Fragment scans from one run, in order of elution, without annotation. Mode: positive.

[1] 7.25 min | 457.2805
moz=95.0862 ab=2
moz=97.1026 ab=2
moz=121.1006 ab=2
moz=123.0795 ab=2
moz=313.1674 ab=3
moz=351.2182 ab=2
moz=454.1971 ab=2
moz=455.2784 ab=3
moz=455.3370 ab=3
moz=457.2809 ab=100

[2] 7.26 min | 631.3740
moz=125.0963 ab=52
moz=153.0917 ab=16
moz=171.1039 ab=47
moz=189.1127 ab=19
moz=227.1298 ab=100
moz=397.2227 ab=46
moz=415.2343 ab=23
moz=443.2676 ab=51
moz=629.3687 ab=44
moz=631.3822 ab=54

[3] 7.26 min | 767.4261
moz=125.0976 ab=6
moz=213.1113 ab=5
moz=227.1300 ab=21
moz=397.2250 ab=5
moz=437.2234 ab=5
moz=579.3190 ab=6
moz=763.4241 ab=6
moz=764.4373 ab=23
moz=765.4445 ab=70
moz=767.4274 ab=100

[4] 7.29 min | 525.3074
moz=93.0699 ab=2
moz=109.1025 ab=3
moz=123.0812 ab=2
moz=125.0976 ab=3
moz=127.1139 ab=2
moz=149.0978 ab=3
moz=153.0940 ab=2
moz=227.1307 ab=3
moz=523.3286 ab=12
moz=525.3077 ab=100

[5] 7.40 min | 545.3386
moz=125.0968 ab=44
moz=157.0873 ab=46
moz=171.1025 ab=42
moz=213.1142 ab=80
moz=227.1293 ab=100
moz=357.2303 ab=42
moz=371.2449 ab=40
moz=383.2090 ab=51
moz=401.2202 ab=51
moz=543.3330 ab=36

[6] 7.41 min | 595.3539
moz=89.0607 ab=3
moz=133.0885 ab=4
moz=365.1407 ab=5
moz=407.2058 ab=2
moz=495.2636 ab=3
moz=592.3661 ab=3
moz=593.3503 ab=15
moz=593.4027 ab=8
moz=593.6787 ab=4
moz=595.3536 ab=100

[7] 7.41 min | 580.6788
moz=89.0602 ab=3
moz=133.0874 ab=4
moz=165.0912 ab=4
moz=365.1396 ab=3
moz=577.3403 ab=14
moz=578.3433 ab=8
moz=578.6731 ab=7
moz=578.8716 ab=2
moz=579.0054 ab=6
moz=580.6771 ab=100

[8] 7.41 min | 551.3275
moz=125.0974 ab=4
moz=133.0874 ab=4
moz=192.1406 ab=4
moz=193.1239 ab=11
moz=227.1314 ab=5
moz=245.1410 ab=3
moz=548.3647 ab=16
moz=549.3408 ab=27
moz=549.6526 ab=7
moz=551.3249 ab=100

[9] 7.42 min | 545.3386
moz=125.0965 ab=40
moz=157.0870 ab=51
moz=171.1037 ab=53
moz=213.1144 ab=67
moz=227.1299 ab=100
moz=357.2305 ab=42
moz=371.2453 ab=40
moz=383.2085 ab=36
moz=401.2216 ab=49
moz=543.3309 ab=79

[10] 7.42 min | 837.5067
moz=133.0863 ab=3
moz=365.1390 ab=6
moz=366.1451 ab=2
moz=492.3098 ab=2
moz=493.2867 ab=3
moz=493.3164 ab=3
moz=834.4869 ab=4
moz=834.9993 ab=2
moz=835.4947 ab=8
moz=837.5065 ab=100

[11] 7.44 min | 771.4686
moz=133.0866 ab=2
moz=177.1130 ab=2
moz=227.1296 ab=2
moz=247.2082 ab=2
moz=291.2346 ab=1
moz=365.1392 ab=1
moz=641.2910 ab=1
moz=768.4399 ab=3
moz=769.4669 ab=3
moz=771.4664 ab=100

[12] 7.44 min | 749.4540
moz=89.0611 ab=2
moz=133.0875 ab=2
moz=177.1134 ab=1
moz=227.1296 ab=1
moz=247.2080 ab=1
moz=365.1402 ab=2
moz=625.3248 ab=2
moz=746.4412 ab=1
moz=747.4392 ab=4
moz=749.4532 ab=100

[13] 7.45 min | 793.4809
moz=177.1140 ab=1
moz=227.1314 ab=2
moz=247.2081 ab=2
moz=365.1388 ab=2
moz=449.2586 ab=1
moz=449.2885 ab=1
moz=790.4786 ab=3
moz=791.4312 ab=5
moz=791.4741 ab=5
moz=793.4800 ab=100

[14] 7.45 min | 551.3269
moz=192.1401 ab=4
moz=193.1248 ab=9
moz=209.0803 ab=8
moz=227.1295 ab=4
moz=291.1997 ab=6
moz=407.2076 ab=6
moz=548.3663 ab=23
moz=549.3417 ab=33
moz=549.6586 ab=4
moz=551.3254 ab=100

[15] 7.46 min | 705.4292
moz=89.0613 ab=1
moz=133.0880 ab=2
moz=177.1143 ab=1
moz=247.2104 ab=1
moz=291.2363 ab=1
moz=365.1404 ab=8
moz=366.1442 ab=2
moz=702.4166 ab=1
moz=703.4341 ab=3
moz=705.4284 ab=100

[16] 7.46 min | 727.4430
moz=89.0610 ab=1
moz=133.0872 ab=2
moz=177.1136 ab=1
moz=227.1303 ab=2
moz=247.2083 ab=1
moz=291.2346 ab=1
moz=397.2273 ab=1
moz=724.4302 ab=2
moz=725.4335 ab=4
moz=727.4415 ab=100

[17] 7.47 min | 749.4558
moz=89.0611 ab=1
moz=133.0876 ab=2
moz=177.1151 ab=1
moz=227.1303 ab=2
moz=247.2077 ab=1
moz=291.2355 ab=1
moz=451.2344 ab=1
moz=746.4517 ab=2
moz=747.4354 ab=5
moz=749.4553 ab=100

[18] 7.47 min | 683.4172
moz=89.0609 ab=1
moz=121.0664 ab=1
moz=133.0880 ab=2
moz=177.1146 ab=1
moz=227.1312 ab=1
moz=247.2071 ab=1
moz=451.2358 ab=1
moz=680.4103 ab=2
moz=681.4189 ab=4
moz=683.4147 ab=100

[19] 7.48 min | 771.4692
moz=89.0624 ab=2
moz=133.0883 ab=2
moz=171.1020 ab=2
moz=189.1155 ab=2
moz=227.1315 ab=5
moz=365.1379 ab=2
moz=581.3403 ab=2
moz=768.4497 ab=7
moz=769.4613 ab=9
moz=771.4672 ab=100

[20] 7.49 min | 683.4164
moz=89.0611 ab=1
moz=121.0673 ab=1
moz=133.0865 ab=2
moz=177.1141 ab=1
moz=227.1311 ab=1
moz=247.2086 ab=1
moz=680.4129 ab=2
moz=680.9107 ab=1
moz=681.4249 ab=4
moz=683.4157 ab=100

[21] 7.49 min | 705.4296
moz=133.0862 ab=2
moz=177.1131 ab=1
moz=184.0779 ab=1
moz=227.1295 ab=2
moz=247.2093 ab=1
moz=365.1393 ab=3
moz=702.4277 ab=2
moz=702.9200 ab=1
moz=703.4285 ab=4
moz=705.4290 ab=100

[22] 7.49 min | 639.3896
moz=89.0604 ab=1
moz=121.0667 ab=1
moz=133.0876 ab=2
moz=177.1135 ab=1
moz=227.1314 ab=1
moz=247.2102 ab=1
moz=636.3854 ab=2
moz=636.8855 ab=1
moz=637.3657 ab=4
moz=639.3887 ab=100

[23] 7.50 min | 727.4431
moz=125.0974 ab=2
moz=133.0868 ab=2
moz=171.1058 ab=2
moz=213.1157 ab=1
moz=227.1300 ab=5
moz=245.1398 ab=1
moz=247.2079 ab=1
moz=724.4316 ab=5
moz=725.4415 ab=9
moz=727.4424 ab=100

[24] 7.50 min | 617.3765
moz=133.0870 ab=1
moz=247.2074 ab=1
moz=393.9739 ab=2
moz=455.9922 ab=1
moz=477.9938 ab=2
moz=540.0116 ab=7
moz=558.0261 ab=2
moz=614.3643 ab=2
moz=615.3620 ab=3
moz=617.3752 ab=100

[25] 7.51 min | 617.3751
moz=227.1295 ab=2
moz=393.9744 ab=2
moz=455.9929 ab=2
moz=475.9986 ab=3
moz=477.9957 ab=3
moz=540.0121 ab=10
moz=558.0222 ab=3
moz=614.3704 ab=2
moz=615.3604 ab=4
moz=617.3738 ab=100

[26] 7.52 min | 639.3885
moz=89.0604 ab=1
moz=121.0671 ab=1
moz=133.0873 ab=1
moz=247.2100 ab=1
moz=267.1228 ab=1
moz=449.2588 ab=1
moz=451.2317 ab=1
moz=636.3757 ab=2
moz=637.3633 ab=12
moz=639.3879 ab=100

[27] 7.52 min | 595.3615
moz=121.0652 ab=1
moz=133.0876 ab=2
moz=177.1122 ab=1
moz=227.1319 ab=1
moz=247.2092 ab=1
moz=592.3538 ab=3
moz=592.8533 ab=1
moz=593.3632 ab=5
moz=593.4007 ab=5
moz=595.3615 ab=100

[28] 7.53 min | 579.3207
moz=209.0809 ab=6
moz=211.0967 ab=3
moz=391.2133 ab=14
moz=392.2158 ab=3
moz=393.2266 ab=5
moz=435.2036 ab=3
moz=576.3296 ab=11
moz=576.3807 ab=7
moz=577.3408 ab=16
moz=579.3197 ab=100

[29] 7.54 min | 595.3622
moz=89.0620 ab=1
moz=121.0655 ab=1
moz=125.0973 ab=2
moz=133.0871 ab=1
moz=149.0977 ab=1
moz=165.0916 ab=1
moz=319.2281 ab=2
moz=592.3564 ab=3
moz=593.3705 ab=8
moz=595.3613 ab=100

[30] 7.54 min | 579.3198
moz=211.0961 ab=11
moz=227.1300 ab=5
moz=371.2461 ab=7
moz=391.2126 ab=12
moz=393.2287 ab=22
moz=437.2196 ab=5
moz=576.3280 ab=9
moz=576.3784 ab=6
moz=577.3417 ab=14
moz=579.3195 ab=100

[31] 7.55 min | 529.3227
moz=125.0979 ab=12
moz=127.1132 ab=7
moz=171.1034 ab=14
moz=201.1510 ab=9
moz=227.1305 ab=13
moz=341.3100 ab=8
moz=343.2504 ab=9
moz=371.2466 ab=10
moz=527.3329 ab=8
moz=529.3211 ab=100

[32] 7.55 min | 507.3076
moz=109.1030 ab=3
moz=121.1015 ab=3
moz=149.0957 ab=3
moz=249.1471 ab=3
moz=331.1799 ab=3
moz=391.2537 ab=3
moz=504.3027 ab=8
moz=504.3461 ab=5
moz=505.3173 ab=33
moz=507.3077 ab=100

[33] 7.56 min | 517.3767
moz=125.0987 ab=2
moz=171.1027 ab=4
moz=189.1141 ab=1
moz=227.1298 ab=6
moz=245.1415 ab=4
moz=311.2585 ab=2
moz=481.3562 ab=2
moz=515.3057 ab=6
moz=515.3720 ab=6
moz=517.3766 ab=100

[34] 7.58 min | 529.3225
moz=125.0970 ab=12
moz=171.1038 ab=11
moz=189.1144 ab=7
moz=201.1505 ab=9
moz=227.1297 ab=12
moz=341.3103 ab=8
moz=343.2499 ab=8
moz=371.2446 ab=7
moz=527.3337 ab=13
moz=529.3224 ab=100

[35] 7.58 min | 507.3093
moz=107.0847 ab=3
moz=125.0599 ab=3
moz=133.0850 ab=3
moz=155.1075 ab=3
moz=213.1155 ab=5
moz=391.2470 ab=3
moz=504.3007 ab=15
moz=504.3414 ab=8
moz=505.3174 ab=43
moz=507.3091 ab=100

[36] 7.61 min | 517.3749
moz=97.1029 ab=3
moz=125.0964 ab=3
moz=171.1044 ab=3
moz=189.1131 ab=3
moz=227.1303 ab=8
moz=245.1422 ab=4
moz=481.3523 ab=3
moz=515.3061 ab=11
moz=515.3743 ab=12
moz=517.3765 ab=100

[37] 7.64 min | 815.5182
moz=189.1194 ab=3
moz=227.1290 ab=7
moz=419.2450 ab=3
moz=477.2856 ab=3
moz=517.3195 ab=4
moz=812.4448 ab=6
moz=812.4832 ab=5
moz=812.5181 ab=5
moz=813.4806 ab=14
moz=815.5174 ab=100

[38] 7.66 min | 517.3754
moz=97.1024 ab=3
moz=125.0982 ab=5
moz=171.1024 ab=4
moz=227.1300 ab=6
moz=245.1411 ab=4
moz=401.2330 ab=3
moz=497.3464 ab=2
moz=515.3031 ab=10
moz=515.3749 ab=18
moz=517.3755 ab=100

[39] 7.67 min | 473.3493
moz=81.0713 ab=1
moz=95.0875 ab=1
moz=107.0830 ab=1
moz=109.1028 ab=1
moz=145.0995 ab=1
moz=163.1107 ab=2
moz=165.0918 ab=2
moz=333.2060 ab=2
moz=471.3091 ab=4
moz=473.3488 ab=100

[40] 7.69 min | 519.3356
moz=125.0973 ab=5
moz=245.1399 ab=4
moz=516.3265 ab=5
moz=516.3775 ab=4
moz=517.3208 ab=23
moz=517.3760 ab=81
moz=519.3353 ab=100

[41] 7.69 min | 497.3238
moz=98.9848 ab=4
moz=107.0869 ab=4
moz=109.1017 ab=4
moz=153.0916 ab=3
moz=155.0113 ab=5
moz=165.0916 ab=3
moz=209.1185 ab=4
moz=494.3207 ab=5
moz=495.3333 ab=10
moz=497.3233 ab=100

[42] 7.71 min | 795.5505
moz=171.1040 ab=1
moz=209.1176 ab=1
moz=227.1295 ab=2
moz=365.2000 ab=1
moz=538.5245 ab=1
moz=609.3288 ab=1
moz=792.4691 ab=3
moz=792.4930 ab=3
moz=793.4667 ab=7
moz=795.5515 ab=100

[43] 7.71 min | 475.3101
moz=95.0871 ab=2
moz=165.0914 ab=5
moz=249.1556 ab=2
moz=265.1789 ab=2
moz=472.3002 ab=5
moz=473.2968 ab=14
moz=473.3503 ab=60
moz=475.3093 ab=100

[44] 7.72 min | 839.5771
moz=125.0973 ab=1
moz=140.0693 ab=1
moz=151.1105 ab=1
moz=199.0983 ab=1
moz=227.1290 ab=2
moz=835.4443 ab=1
moz=835.5128 ab=1
moz=836.4957 ab=3
moz=837.4822 ab=5
moz=839.5770 ab=100

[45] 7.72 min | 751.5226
moz=171.1011 ab=1
moz=227.1309 ab=1
moz=409.2234 ab=1
moz=451.2688 ab=1
moz=561.3431 ab=1
moz=563.3273 ab=1
moz=591.3550 ab=1
moz=748.4540 ab=3
moz=749.4490 ab=10
moz=751.5234 ab=100

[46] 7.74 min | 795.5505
moz=193.1214 ab=1
moz=227.1302 ab=1
moz=538.5242 ab=1
moz=791.4589 ab=1
moz=791.4994 ab=1
moz=792.4659 ab=2
moz=793.4767 ab=5
moz=795.5496 ab=100

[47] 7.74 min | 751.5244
moz=227.1310 ab=1
moz=748.4416 ab=2
moz=749.4468 ab=6
moz=751.5237 ab=100

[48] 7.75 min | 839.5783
moz=125.0982 ab=1
moz=227.1311 ab=1
moz=245.1414 ab=1
moz=835.5206 ab=1
moz=836.4986 ab=2
moz=837.4757 ab=4
moz=839.5768 ab=100

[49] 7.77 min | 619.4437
moz=393.9734 ab=4
moz=415.9753 ab=3
moz=455.9915 ab=4
moz=475.9965 ab=4
moz=477.9930 ab=7
moz=540.0110 ab=18
moz=558.0212 ab=6
moz=617.3755 ab=4
moz=617.4191 ab=4
moz=619.4441 ab=100

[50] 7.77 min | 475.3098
moz=333.2040 ab=2
moz=473.2954 ab=12
moz=473.3490 ab=58
moz=475.3099 ab=100

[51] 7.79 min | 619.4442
moz=393.9726 ab=2
moz=413.9796 ab=1
moz=455.9918 ab=2
moz=475.9989 ab=2
moz=477.9922 ab=3
moz=540.0101 ab=9
moz=558.0212 ab=3
moz=617.3741 ab=3
moz=617.4217 ab=2
moz=619.4441 ab=100

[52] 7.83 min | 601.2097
moz=89.0600 ab=4
moz=233.0807 ab=33
moz=234.0863 ab=5
moz=249.1129 ab=3
moz=381.0975 ab=34
moz=382.0999 ab=6
moz=479.1733 ab=11
moz=480.1787 ab=5
moz=599.3586 ab=15
moz=601.2097 ab=100

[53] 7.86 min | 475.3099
moz=133.0851 ab=3
moz=163.1133 ab=3
moz=166.0947 ab=2
moz=199.0967 ab=3
moz=333.2093 ab=2
moz=472.2992 ab=2
moz=472.8058 ab=4
moz=473.2888 ab=7
moz=473.3477 ab=20
moz=475.3087 ab=100

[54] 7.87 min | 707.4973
moz=184.0742 ab=1
moz=227.1305 ab=1
moz=704.4064 ab=1
moz=704.4614 ab=1
moz=705.4303 ab=3
moz=707.4971 ab=100

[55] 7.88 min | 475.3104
moz=473.3490 ab=97
moz=475.3090 ab=100

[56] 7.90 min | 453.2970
moz=89.0602 ab=3
moz=95.0870 ab=3
moz=109.0655 ab=3
moz=119.0857 ab=4
moz=131.0847 ab=3
moz=133.1011 ab=3
moz=399.3123 ab=3
moz=450.2860 ab=9
moz=451.3055 ab=10
moz=453.2962 ab=100

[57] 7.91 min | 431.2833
moz=429.3225 ab=100
moz=431.2821 ab=32

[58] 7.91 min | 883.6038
moz=227.1293 ab=1
moz=273.1878 ab=1
moz=277.1811 ab=1
moz=581.3463 ab=2
moz=879.5499 ab=2
moz=880.5049 ab=3
moz=880.5594 ab=3
moz=881.4231 ab=1
moz=881.5361 ab=7
moz=883.6026 ab=100

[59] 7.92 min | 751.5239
moz=748.4506 ab=1
moz=749.4491 ab=4
moz=751.5237 ab=100

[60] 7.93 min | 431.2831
moz=429.2708 ab=6
moz=429.3224 ab=100
moz=431.2834 ab=22

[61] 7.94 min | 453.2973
moz=95.0854 ab=7
moz=109.1021 ab=6
moz=133.1022 ab=7
moz=135.1177 ab=6
moz=159.1187 ab=6
moz=227.0612 ab=6
moz=399.3150 ab=7
moz=450.2992 ab=18
moz=451.3066 ab=22
moz=453.2956 ab=100

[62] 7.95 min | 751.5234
moz=227.1301 ab=1
moz=748.4471 ab=1
moz=749.4504 ab=3
moz=751.5239 ab=100

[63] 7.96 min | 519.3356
moz=125.0970 ab=3
moz=171.1028 ab=3
moz=233.1522 ab=3
moz=249.1510 ab=3
moz=363.2224 ab=3
moz=516.3431 ab=4
moz=516.3723 ab=6
moz=517.3195 ab=25
moz=517.3706 ab=18
moz=519.3348 ab=100

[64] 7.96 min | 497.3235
moz=215.0461 ab=11
moz=343.1298 ab=5
moz=399.1914 ab=5
moz=401.2080 ab=5
moz=427.1893 ab=5
moz=445.1998 ab=17
moz=494.3237 ab=5
moz=494.3568 ab=11
moz=495.3481 ab=10
moz=497.3225 ab=100

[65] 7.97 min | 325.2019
moz=93.0698 ab=5
moz=97.1029 ab=5
moz=107.0867 ab=8
moz=149.1315 ab=3
moz=161.0996 ab=3
moz=186.2225 ab=4
moz=269.1401 ab=5
moz=325.2014 ab=100

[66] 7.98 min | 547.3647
moz=227.1281 ab=3
moz=245.1390 ab=2
moz=339.2905 ab=3
moz=435.2718 ab=3
moz=447.2760 ab=2
moz=487.3653 ab=4
moz=544.3347 ab=3
moz=545.3616 ab=56
moz=547.3644 ab=100

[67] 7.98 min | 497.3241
moz=209.1214 ab=10
moz=215.0465 ab=16
moz=371.1269 ab=13
moz=401.2150 ab=9
moz=427.1929 ab=9
moz=445.2010 ab=31
moz=494.3587 ab=20
moz=495.3072 ab=10
moz=495.3557 ab=22
moz=497.3222 ab=100

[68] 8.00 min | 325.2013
moz=93.0704 ab=1
moz=98.9766 ab=4
moz=107.0870 ab=2
moz=121.1012 ab=2
moz=165.1270 ab=2
moz=186.2244 ab=7
moz=187.1485 ab=2
moz=269.1387 ab=10
moz=270.1425 ab=1
moz=325.2014 ab=100

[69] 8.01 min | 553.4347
moz=85.1017 ab=13
moz=89.0600 ab=34
moz=125.0961 ab=12
moz=133.0871 ab=40
moz=177.1167 ab=10
moz=550.3495 ab=27
moz=550.3808 ab=27
moz=550.6361 ab=45
moz=551.3579 ab=100
moz=551.6362 ab=21

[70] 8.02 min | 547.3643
moz=227.1296 ab=7
moz=245.1406 ab=4
moz=339.2976 ab=3
moz=487.3649 ab=4
moz=509.3869 ab=3
moz=544.3419 ab=3
moz=545.3651 ab=56
moz=547.3647 ab=100

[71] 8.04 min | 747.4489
moz=315.0993 ab=6
moz=389.1743 ab=10
moz=445.2364 ab=100
moz=446.2407 ab=24
moz=447.2418 ab=5
moz=745.4577 ab=7
moz=747.4459 ab=7

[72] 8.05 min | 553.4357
moz=89.0604 ab=21
moz=95.0848 ab=7
moz=133.0862 ab=15
moz=177.1120 ab=7
moz=193.1262 ab=8
moz=550.3469 ab=12
moz=550.3784 ab=17
moz=550.6328 ab=32
moz=551.3509 ab=100
moz=551.6357 ab=24

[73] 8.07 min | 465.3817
moz=89.0587 ab=5
moz=119.0857 ab=5
moz=123.0816 ab=5
moz=133.0874 ab=10
moz=162.9780 ab=6
moz=163.1134 ab=5
moz=177.1109 ab=6
moz=180.9904 ab=11
moz=462.2954 ab=6
moz=463.3077 ab=100

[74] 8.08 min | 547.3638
moz=227.1287 ab=4
moz=545.3546 ab=49
moz=545.4058 ab=88
moz=547.3633 ab=100

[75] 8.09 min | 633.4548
moz=151.0768 ab=2
moz=171.1015 ab=2
moz=193.1210 ab=2
moz=317.1750 ab=6
moz=318.1779 ab=2
moz=335.1846 ab=2
moz=517.3256 ab=1
moz=630.3997 ab=4
moz=631.4159 ab=21
moz=633.4553 ab=100

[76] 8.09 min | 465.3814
moz=89.0607 ab=8
moz=93.0702 ab=5
moz=109.1008 ab=5
moz=125.0595 ab=5
moz=133.0870 ab=6
moz=153.0919 ab=8
moz=161.1328 ab=5
moz=446.3257 ab=6
moz=462.2969 ab=7
moz=463.3061 ab=100

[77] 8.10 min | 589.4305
moz=151.1143 ab=1
moz=171.1038 ab=2
moz=227.1305 ab=2
moz=249.1488 ab=2
moz=317.1746 ab=3
moz=333.1745 ab=2
moz=586.3724 ab=4
moz=587.3637 ab=13
moz=587.5533 ab=2
moz=589.4296 ab=100

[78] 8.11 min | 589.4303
moz=155.1076 ab=1
moz=227.1294 ab=2
moz=249.1497 ab=1
moz=317.1764 ab=2
moz=409.3458 ab=2
moz=433.2555 ab=2
moz=559.3297 ab=2
moz=586.3586 ab=3
moz=587.3597 ab=13
moz=589.4311 ab=100

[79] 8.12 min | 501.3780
moz=85.0676 ab=1
moz=105.0693 ab=2
moz=109.1013 ab=1
moz=163.1108 ab=1
moz=293.2098 ab=1
moz=443.3440 ab=3
moz=498.3440 ab=2
moz=499.3213 ab=4
moz=499.3723 ab=5
moz=501.3797 ab=100

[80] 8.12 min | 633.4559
moz=149.0960 ab=2
moz=275.1656 ab=2
moz=317.1752 ab=9
moz=317.2123 ab=2
moz=318.1837 ab=2
moz=333.1692 ab=2
moz=575.4189 ab=2
moz=630.3845 ab=4
moz=631.4210 ab=23
moz=633.4540 ab=100

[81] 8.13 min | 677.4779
moz=123.0431 ab=2
moz=145.1007 ab=2
moz=184.0766 ab=3
moz=273.1872 ab=3
moz=305.1820 ab=2
moz=319.2383 ab=3
moz=533.3425 ab=2
moz=674.4293 ab=5
moz=675.4164 ab=33
moz=677.4825 ab=100

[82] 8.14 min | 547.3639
moz=545.3575 ab=44
moz=545.4045 ab=100
moz=547.3633 ab=91

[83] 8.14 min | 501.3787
moz=135.1160 ab=1
moz=165.1285 ab=1
moz=233.1159 ab=5
moz=249.1467 ab=2
moz=293.2064 ab=2
moz=333.2030 ab=1
moz=385.2389 ab=1
moz=443.3363 ab=3
moz=499.3127 ab=5
moz=501.3795 ab=100

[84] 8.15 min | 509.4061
moz=89.0596 ab=26
moz=109.1018 ab=18
moz=121.1026 ab=13
moz=133.0871 ab=29
moz=135.1176 ab=13
moz=149.0971 ab=13
moz=391.2502 ab=17
moz=506.3227 ab=18
moz=507.3321 ab=100
moz=507.3661 ab=75

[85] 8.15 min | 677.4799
moz=95.0877 ab=3
moz=171.1066 ab=3
moz=227.1303 ab=4
moz=317.2100 ab=3
moz=365.2342 ab=3
moz=477.2857 ab=3
moz=508.5040 ab=3
moz=674.4320 ab=9
moz=675.4127 ab=28
moz=677.4829 ab=100

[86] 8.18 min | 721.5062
moz=189.1115 ab=4
moz=227.1295 ab=9
moz=291.1957 ab=7
moz=419.2455 ab=3
moz=535.3250 ab=6
moz=703.4432 ab=3
moz=718.4509 ab=18
moz=719.4394 ab=70
moz=721.5080 ab=100

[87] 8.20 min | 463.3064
moz=89.0595 ab=8
moz=93.0684 ab=6
moz=109.1019 ab=5
moz=147.1155 ab=5
moz=163.0768 ab=7
moz=187.1163 ab=5
moz=265.2165 ab=5
moz=460.3090 ab=24
moz=461.2957 ab=33
moz=463.3051 ab=100

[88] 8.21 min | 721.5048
moz=227.1298 ab=6
moz=261.1487 ab=3
moz=291.1988 ab=4
moz=351.2162 ab=4
moz=533.3499 ab=4
moz=717.4844 ab=4
moz=718.4199 ab=16
moz=718.4655 ab=16
moz=719.4393 ab=65
moz=721.5075 ab=100

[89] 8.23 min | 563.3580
moz=163.1126 ab=5
moz=201.1510 ab=5
moz=277.1801 ab=6
moz=282.2800 ab=7
moz=291.1949 ab=5
moz=560.3331 ab=9
moz=560.3720 ab=14
moz=561.3446 ab=56
moz=561.3734 ab=51
moz=563.3589 ab=100

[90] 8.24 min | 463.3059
moz=81.0708 ab=6
moz=95.0880 ab=6
moz=109.1023 ab=6
moz=135.1175 ab=6
moz=159.1156 ab=5
moz=351.2172 ab=4
moz=460.3192 ab=7
moz=460.8041 ab=8
moz=461.2890 ab=23
moz=463.3055 ab=100

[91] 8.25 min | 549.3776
moz=249.1108 ab=5
moz=509.2797 ab=7
moz=546.3511 ab=16
moz=546.4088 ab=18
moz=547.3624 ab=94
moz=549.3788 ab=100

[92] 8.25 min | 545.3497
moz=171.1000 ab=3
moz=191.1076 ab=3
moz=227.1294 ab=4
moz=245.1395 ab=4
moz=249.1122 ab=4
moz=321.2407 ab=4
moz=375.1714 ab=6
moz=509.2874 ab=4
moz=543.3322 ab=19
moz=545.3497 ab=100

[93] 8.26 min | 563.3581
moz=123.0421 ab=6
moz=147.1161 ab=5
moz=193.1205 ab=7
moz=321.2387 ab=10
moz=445.2986 ab=5
moz=543.3298 ab=6
moz=560.3384 ab=7
moz=560.3729 ab=13
moz=561.3513 ab=70
moz=563.3583 ab=100

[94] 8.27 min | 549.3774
moz=249.1105 ab=3
moz=509.2795 ab=9
moz=510.2844 ab=4
moz=546.3504 ab=11
moz=546.4085 ab=18
moz=547.3636 ab=75
moz=549.3788 ab=100

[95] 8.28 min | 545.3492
moz=227.1302 ab=10
moz=249.1146 ab=3
moz=335.2212 ab=5
moz=361.2411 ab=3
moz=375.1739 ab=8
moz=435.2773 ab=3
moz=509.2853 ab=2
moz=542.3505 ab=3
moz=543.3334 ab=15
moz=545.3486 ab=100

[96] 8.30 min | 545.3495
moz=163.0771 ab=3
moz=189.1624 ab=3
moz=201.1507 ab=3
moz=227.1286 ab=7
moz=245.1398 ab=5
moz=249.1136 ab=4
moz=335.2206 ab=3
moz=375.1750 ab=6
moz=543.3333 ab=16
moz=545.3481 ab=100

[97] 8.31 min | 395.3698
moz=133.1007 ab=56
moz=145.1027 ab=100
moz=147.1191 ab=44
moz=159.1177 ab=54
moz=161.1300 ab=32
moz=285.1814 ab=29
moz=311.2957 ab=36
moz=393.2616 ab=33
moz=393.2942 ab=35
moz=395.3703 ab=40

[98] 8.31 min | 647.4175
moz=249.1486 ab=5
moz=291.1595 ab=5
moz=333.1713 ab=4
moz=333.2027 ab=4
moz=349.1974 ab=5
moz=529.3532 ab=5
moz=531.3763 ab=5
moz=644.3878 ab=14
moz=645.4063 ab=83
moz=647.4178 ab=100

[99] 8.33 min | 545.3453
moz=109.0989 ab=3
moz=171.1015 ab=6
moz=201.1525 ab=2
moz=227.1284 ab=11
moz=249.1113 ab=5
moz=319.1110 ab=4
moz=335.2225 ab=3
moz=375.1750 ab=4
moz=543.3363 ab=18
moz=545.3475 ab=100

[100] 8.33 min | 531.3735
moz=95.0879 ab=4
moz=233.1165 ab=22
moz=235.1323 ab=5
moz=249.1478 ab=4
moz=261.1468 ab=8
moz=321.2447 ab=12
moz=473.3206 ab=4
moz=528.3427 ab=5
moz=529.3554 ab=67
moz=531.3776 ab=100

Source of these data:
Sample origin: Homo sapiens
Instrument: maXis
Preparation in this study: C18 reversed-phase UPLC coupled to a Bruker Daltonics maXis Impact QTOF mass spectrometer for untargeted metabolomics.
Sample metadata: method: C18 RP-UPLC, Bruker maXis Impact
Dataset: ONR Fecal match - ONR Plasma match
